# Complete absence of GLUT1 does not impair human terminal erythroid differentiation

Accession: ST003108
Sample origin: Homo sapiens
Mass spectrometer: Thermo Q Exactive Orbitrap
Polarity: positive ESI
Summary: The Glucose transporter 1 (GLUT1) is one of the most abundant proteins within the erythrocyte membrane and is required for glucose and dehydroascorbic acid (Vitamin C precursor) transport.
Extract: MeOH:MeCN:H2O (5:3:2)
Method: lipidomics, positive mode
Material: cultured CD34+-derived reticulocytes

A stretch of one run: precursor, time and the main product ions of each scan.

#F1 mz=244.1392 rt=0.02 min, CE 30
peakList <- data.frame(mz = c(101.0086, 119.0190, 124.0240, 137.0291, 142.0349, 160.0452, 161.0657, 179.0404, 179.0759, 184.0823),
  intensity = c(25, 83, 6, 21, 66, 15, 100, 8, 45, 7))

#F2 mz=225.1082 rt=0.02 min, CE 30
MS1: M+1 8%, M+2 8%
peakList <- data.frame(mz = c(101.0086, 119.0191, 124.0246, 137.0296, 142.0349, 143.0550, 160.0451, 161.0659, 165.0509, 179.0760),
  intensity = c(15, 60, 13, 21, 100, 4, 30, 56, 4, 25))

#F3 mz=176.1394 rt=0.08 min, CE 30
peakList <- data.frame(mz = c(73.8820, 92.1007, 98.9756, 116.9720, 118.0865, 141.9169),
  intensity = c(27, 38, 48, 100, 82, 30))

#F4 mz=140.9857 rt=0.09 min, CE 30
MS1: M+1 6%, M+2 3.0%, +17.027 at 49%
peakList <- data.frame(mz = c(58.0659, 58.9335, 95.0857, 116.9723, 117.9698),
  intensity = c(43, 29, 22, 48, 100))

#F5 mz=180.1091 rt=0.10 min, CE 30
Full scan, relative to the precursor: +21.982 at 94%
peakList <- data.frame(mz = c(56.9659, 59.0613),
  intensity = c(16, 100))

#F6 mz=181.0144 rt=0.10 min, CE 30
peakList <- data.frame(mz = c(98.9757, 116.9734, 116.9861, 123.0807, 134.9965, 139.9876, 140.0007, 140.1046, 140.9904, 158.0122),
  intensity = c(100, 14, 67, 4, 25, 7, 3, 4, 6, 4))

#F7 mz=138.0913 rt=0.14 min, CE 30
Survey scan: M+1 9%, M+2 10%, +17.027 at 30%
peakList <- data.frame(mz = c(50.0540, 67.0042, 138.0914),
  intensity = c(4, 5, 100))

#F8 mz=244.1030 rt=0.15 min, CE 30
peakList <- data.frame(mz = c(101.0087, 101.9501, 119.0190, 124.0241, 137.0296, 142.0349, 160.0453, 161.0658, 179.0392, 179.0760),
  intensity = c(26, 7, 100, 9, 29, 61, 16, 80, 7, 43))

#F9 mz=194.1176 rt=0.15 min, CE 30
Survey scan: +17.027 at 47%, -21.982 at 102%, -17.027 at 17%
peakList <- data.frame(mz = c(58.0659, 135.0439, 172.9430, 194.1166),
  intensity = c(23, 55, 16, 100))

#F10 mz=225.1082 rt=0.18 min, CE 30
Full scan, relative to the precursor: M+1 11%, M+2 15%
peakList <- data.frame(mz = c(101.0088, 119.0191, 124.0242, 137.0295, 142.0348, 160.0455, 161.0657, 179.0402, 179.0760, 184.0815),
  intensity = c(11, 62, 8, 18, 100, 25, 26, 3, 20, 3))

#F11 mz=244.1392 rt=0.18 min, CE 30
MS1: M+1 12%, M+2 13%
peakList <- data.frame(mz = c(101.0088, 101.9501, 119.0190, 124.0238, 137.0296, 142.0348, 160.0454, 161.0658, 179.0763, 184.0815),
  intensity = c(23, 5, 100, 7, 30, 57, 18, 84, 51, 6))

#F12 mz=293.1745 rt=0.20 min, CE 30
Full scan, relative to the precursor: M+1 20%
peakList <- data.frame(mz = c(61.0622, 64.9572, 109.0627, 181.0501, 200.0649, 237.1117, 293.1730),
  intensity = c(13, 14, 15, 18, 15, 28, 100))

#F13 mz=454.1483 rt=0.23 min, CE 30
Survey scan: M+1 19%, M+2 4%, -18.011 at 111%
peakList <- data.frame(mz = c(54.9645, 80.9484, 81.0343, 164.0280, 164.9304, 179.0477, 222.8858, 244.8708, 302.8277),
  intensity = c(26, 46, 43, 40, 74, 33, 35, 100, 66))

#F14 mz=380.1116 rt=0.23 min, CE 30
peakList <- data.frame(mz = c(50.9248, 70.9828, 80.9485, 82.9457, 100.0556, 164.9303, 222.8891, 244.8701, 260.2736, 302.8279),
  intensity = c(6, 5, 66, 30, 6, 100, 11, 46, 6, 10))

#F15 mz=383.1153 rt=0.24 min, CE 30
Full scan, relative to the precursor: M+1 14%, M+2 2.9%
peakList <- data.frame(mz = c(203.0523),
  intensity = c(100))

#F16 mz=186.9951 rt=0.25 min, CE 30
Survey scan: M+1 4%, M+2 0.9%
peakList <- data.frame(mz = c(104.9926),
  intensity = c(100))

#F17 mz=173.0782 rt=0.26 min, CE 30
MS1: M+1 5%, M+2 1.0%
peakList <- data.frame(mz = c(96.9220, 98.9193, 112.8959, 114.8932, 173.0783),
  intensity = c(1, 1, 2, 3, 100))

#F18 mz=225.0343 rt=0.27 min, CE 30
peakList <- data.frame(mz = c(62.9825, 82.9455, 104.9926, 116.9925, 135.0027, 164.9299, 165.0134),
  intensity = c(4, 51, 100, 16, 8, 68, 2))

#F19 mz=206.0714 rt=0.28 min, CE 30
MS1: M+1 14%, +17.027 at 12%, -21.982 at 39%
peakList <- data.frame(mz = c(62.9825, 82.9456, 104.9927, 164.9300, 191.0486, 206.0715),
  intensity = c(6, 12, 14, 100, 9, 32))

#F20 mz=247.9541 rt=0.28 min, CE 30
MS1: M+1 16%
peakList <- data.frame(mz = c(60.0815, 80.9484, 82.9455, 104.9926, 105.9959, 115.0305, 164.9302, 188.0708, 189.0739),
  intensity = c(5, 7, 100, 44, 33, 2, 9, 4, 14))

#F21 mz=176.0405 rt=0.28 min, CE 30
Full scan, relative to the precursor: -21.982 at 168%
peakList <- data.frame(mz = c(62.9826, 86.9935, 113.0714, 116.9918, 132.0210, 134.0188, 135.0028, 158.0300, 159.0763, 176.0406),
  intensity = c(10, 20, 4, 3, 19, 100, 14, 14, 4, 39))

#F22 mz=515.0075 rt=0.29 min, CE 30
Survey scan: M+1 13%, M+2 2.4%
peakList <- data.frame(mz = c(104.9926, 112.8959, 186.9951, 268.9161, 268.9980),
  intensity = c(90, 3, 100, 3, 41))

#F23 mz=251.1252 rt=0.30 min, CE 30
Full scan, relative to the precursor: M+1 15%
peakList <- data.frame(mz = c(59.0500, 82.0679, 92.1001, 92.1060, 135.0026, 171.1056, 182.9154, 192.0626, 199.8618, 251.1237),
  intensity = c(14, 2, 4, 4, 3, 2, 2, 3, 2, 100))

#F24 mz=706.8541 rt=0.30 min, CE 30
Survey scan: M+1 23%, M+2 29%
peakList <- data.frame(mz = c(96.9222, 98.9194, 104.9927, 112.8958, 114.8927, 120.9663, 186.9954, 244.9533, 260.9265, 262.9250),
  intensity = c(100, 46, 23, 21, 18, 20, 18, 25, 68, 34))

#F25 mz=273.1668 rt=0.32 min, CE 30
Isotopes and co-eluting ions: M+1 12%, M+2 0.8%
peakList <- data.frame(mz = c(92.1010, 96.9223, 98.9193, 114.8929, 191.0398, 191.0767, 273.1667),
  intensity = c(1, 1, 1, 1, 1, 1, 100))

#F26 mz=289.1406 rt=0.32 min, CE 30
peakList <- data.frame(mz = c(62.9824, 92.1042, 104.9927, 112.8961, 169.9880, 185.9835, 186.9123, 202.0020, 229.9974, 289.1393),
  intensity = c(12, 9, 15, 11, 11, 19, 9, 34, 35, 100))

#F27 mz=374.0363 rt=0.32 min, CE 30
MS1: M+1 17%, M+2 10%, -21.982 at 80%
peakList <- data.frame(mz = c(127.0076, 135.9050, 249.0257, 265.0170, 340.0486, 356.0251, 374.0365),
  intensity = c(4, 4, 6, 5, 8, 5, 100))

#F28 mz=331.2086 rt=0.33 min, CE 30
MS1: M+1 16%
peakList <- data.frame(mz = c(92.1043, 104.9926, 137.0840, 191.0413, 191.0770, 211.9667, 274.3430, 331.2086),
  intensity = c(1, 3, 1, 1, 2, 1, 1, 100))

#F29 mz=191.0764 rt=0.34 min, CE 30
peakList <- data.frame(mz = c(62.9823, 106.0688, 137.9044, 149.0235, 149.0623, 173.0301, 191.0766),
  intensity = c(4, 3, 3, 18, 5, 9, 100))

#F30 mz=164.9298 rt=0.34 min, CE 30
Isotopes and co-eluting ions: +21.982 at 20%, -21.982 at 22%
peakList <- data.frame(mz = c(62.9825, 82.9455, 104.9926, 119.0190, 142.0352, 164.9298),
  intensity = c(22, 3, 12, 1, 1, 100))
